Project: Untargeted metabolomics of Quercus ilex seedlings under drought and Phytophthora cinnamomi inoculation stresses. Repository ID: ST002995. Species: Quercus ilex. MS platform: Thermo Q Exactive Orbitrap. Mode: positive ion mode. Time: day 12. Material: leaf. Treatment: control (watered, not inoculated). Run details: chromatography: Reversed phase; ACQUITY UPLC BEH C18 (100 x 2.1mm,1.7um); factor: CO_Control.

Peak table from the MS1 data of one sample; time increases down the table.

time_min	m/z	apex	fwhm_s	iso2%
4.58	545.1830	5.6e6	2	7
4.58	540.2275	1.5e6	2	-
4.59	211.1301	8.6e6	2	-
4.59	362.2408	2.3e6	3	-
4.59	405.1361	1.5e6	3	-
4.59	340.2590	1.4e6	3	-
4.59	153.1271	1.1e7	4	-
4.60	449.1622	4.2e6	4	8
4.60	369.1514	1.9e6	4	-
4.60	469.1672	7.3e6	2	4
4.60	219.1012	5.4e6	3	-
4.60	549.1935	3.9e6	5	7
4.60	427.1566	2.9e6	3	-
4.60	285.1328	1.5e6	2	-
4.61	187.1326	1.3e7	3	-
4.61	250.2008	3.2e6	2	-
4.61	129.0543	3.1e6	10	-
4.61	171.1013	2.1e6	3	-
4.61	469.1312	2.1e6	3	-
4.61	203.1274	1.4e6	3	-
4.61	523.1989	9.3e6	3	5
4.61	366.2116	2.5e6	3	-
4.61	347.1483	1.9e6	3	-
4.61	501.2166	1.4e6	3	-
4.62	302.1957	3.0e6	2	-
4.62	355.1720	1.7e6	3	-
4.63	165.0907	5.4e6	4	-
4.63	137.0594	3.8e6	3	-
4.63	381.1512	2.2e6	3	-
4.63	123.0438	6.1e6	3	-
4.63	203.0675	4.7e6	3	-
4.64	181.0855	3.0e6	3	-
4.64	169.1219	1.3e7	4	-
4.64	123.1165	1.0e7	3	-
4.64	271.0848	2.2e6	2	-
4.64	93.0697	1.7e6	3	-
4.65	133.1009	9.8e6	3	-
4.65	204.1591	4.8e6	3	-
4.65	387.1619	4.5e6	4	-
4.65	407.2619	2.1e6	3	-
